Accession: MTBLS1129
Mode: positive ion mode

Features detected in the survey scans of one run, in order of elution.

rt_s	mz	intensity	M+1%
454	721.188	2.1e4	-
454	703.844	4.8e3	-
455	563.266	1.1e4	-
455	757.376	5.3e3	40
455	755.366	5.1e3	38
455	552.326	3.5e3	-
455	327.217	2.9e4	28
455	717.679	2.3e4	-
455	565.312	2.1e4	27
455	118.066	1.9e4	-
455	128.061	8.9e3	-
455	724.517	8.4e3	-
455	592.467	7.3e3	32
455	131.085	6.1e3	-
455	236.171	5.6e3	-
455	185.132	5.3e3	-
455	700.487	4.5e3	-
455	189.125	4.5e3	-
455	739.400	4.4e3	-
455	614.450	4.0e3	-
455	121.100	3.8e3	-
455	105.070	3.5e3	-
455	193.121	3.5e3	-
455	609.490	3.4e3	-
455	167.106	3.2e3	-
455	235.169	2.7e4	18
455	510.451	2.7e4	31
455	469.229	1.6e4	-
455	687.386	1.5e4	44
455	207.138	1.4e4	13
455	359.165	1.0e4	20
455	605.549	9.8e3	41
455	627.532	9.1e3	44
455	603.534	8.9e3	43
455	245.227	8.5e3	21
455	511.450	8.4e3	-
455	796.581	8.3e3	-
455	115.054	7.0e3	-
455	365.161	7.0e3	-
455	249.185	6.9e3	-
455	301.076	6.7e3	-
455	577.519	6.5e3	42
455	706.537	6.0e3	31
455	171.116	5.5e3	-
455	177.165	5.5e3	-
455	209.153	5.4e3	-
455	135.117	5.1e3	-
455	346.273	5.0e3	-
455	712.455	4.7e3	-
455	191.179	4.7e3	-
455	896.537	4.5e3	-
455	175.146	4.5e3	-
455	764.541	4.4e3	-
455	417.199	4.1e3	-
455	91.054	3.7e3	-
455	149.095	3.7e3	-
455	145.100	3.6e3	-
455	129.068	3.6e3	-
455	745.590	3.5e3	-
455	575.503	3.5e3	-
455	546.482	3.5e3	-
455	678.505	3.4e3	-
455	729.517	3.3e3	-
455	546.358	3.2e3	-
456	270.279	2.7e4	-
456	790.559	2.3e4	33
456	748.525	2.2e4	-
456	669.416	1.7e4	36
456	835.601	1.7e4	36
456	850.552	1.6e4	35
456	814.570	1.2e4	27
456	855.567	1.1e4	-
456	898.550	9.1e3	46
456	723.501	8.8e3	-
456	203.180	8.1e3	-
456	411.183	7.9e3	26
456	774.543	7.2e3	37
456	813.682	6.9e3	45
456	740.551	6.7e3	-
456	223.170	6.4e3	-
456	876.568	5.6e3	46
456	830.857	5.5e3	-
456	171.118	5.4e3	-
456	169.026	5.4e3	-
456	858.593	4.9e3	-
456	675.432	4.2e3	-
456	793.555	4.2e3	-
456	161.096	4.0e3	-
456	358.166	3.8e3	-
456	824.550	3.7e3	-
456	601.516	3.7e3	-
456	517.288	3.4e3	-
456	770.580	6.1e3	-
456	429.153	3.1e3	-
456	502.328	1.2e4	25
456	734.565	8.2e3	-
456	772.609	5.2e3	37
456	633.521	4.6e3	41
456	763.602	3.8e3	-
457	313.273	2.5e4	19
457	282.281	2.5e4	19
457	425.287	1.1e4	19
457	343.788	4.9e3	-
457	504.340	3.3e3	-
457	645.297	7.3e3	-
458	229.142	3.9e3	-
459	217.107	4.5e3	-
459	369.210	2.0e4	18
459	133.064	3.6e3	-
459	353.232	3.6e3	-
460	387.182	2.6e4	21
460	552.402	3.2e3	-
460	506.359	2.9e4	24
460	375.226	2.0e4	-
460	437.195	5.0e3	-
460	261.130	4.7e3	-
460	423.769	4.1e3	49
460	182.962	3.4e3	-
460	507.359	6.2e3	-
460	528.342	6.0e3	29
461	574.388	3.5e3	-
461	376.319	1.3e4	20
461	792.576	1.1e4	-
461	161.133	5.8e3	-
461	259.242	5.2e3	-
461	147.118	4.2e3	-
461	797.512	3.9e3	-
461	574.382	3.8e3	-
461	722.506	3.7e3	-
461	362.243	3.3e3	-
461	319.195	2.9e4	17
461	854.562	2.9e4	42
461	850.552	2.6e4	33
461	281.247	2.6e4	-
461	808.869	2.3e4	-
461	766.564	1.9e4	32
461	469.230	1.9e4	17
461	814.570	1.5e4	28
461	792.563	1.2e4	-
461	725.830	1.1e4	-
461	749.526	1.1e4	52
461	666.479	1.0e4	32
461	742.532	1.0e4	22
461	740.546	8.8e3	-
461	344.243	8.4e3	27
461	360.221	7.1e3	-
461	783.070	6.6e3	-
461	175.147	6.4e3	-
461	824.555	6.1e3	-
461	189.164	6.0e3	-
461	395.353	5.2e3	32
461	896.530	5.0e3	48
461	303.217	4.9e3	-
461	193.159	4.9e3	-
461	614.453	4.9e3	-
461	406.263	4.8e3	-
461	163.148	4.1e3	-
461	207.175	3.8e3	-
461	179.143	3.8e3	-
461	641.375	3.7e3	45
461	718.571	3.6e3	-
461	133.101	3.4e3	-
461	221.227	3.4e3	-
461	795.512	3.4e3	-
461	689.404	3.3e3	-
461	709.374	3.1e3	-
461	818.598	3.1e3	-
462	830.855	2.8e4	-
462	846.533	2.4e4	39
462	898.550	2.1e4	39
462	325.212	1.6e4	15
462	802.533	1.5e4	-
462	771.495	1.3e4	38
462	723.495	1.2e4	-
462	794.581	1.1e4	-
462	804.837	1.0e4	-
462	536.370	1.0e4	-
462	796.584	9.6e3	-
462	335.165	9.3e3	19
462	495.246	8.6e3	-
462	793.554	7.8e3	-
462	639.386	7.6e3	39
462	707.376	7.6e3	-
462	546.483	6.7e3	41
462	341.160	5.6e3	-
462	700.494	4.9e3	-
462	393.200	4.9e3	-
462	844.523	4.7e3	34
462	558.352	4.6e3	-
462	149.131	4.4e3	-
462	872.537	1.3e4	37
462	728.520	1.1e4	32
462	770.502	9.4e3	-
462	413.267	8.8e3	-
462	876.568	8.1e3	-
462	600.401	3.4e3	-
462	803.516	3.1e3	-
462	361.234	1.1e4	-
462	626.394	4.2e3	-
462	494.317	6.9e3	-
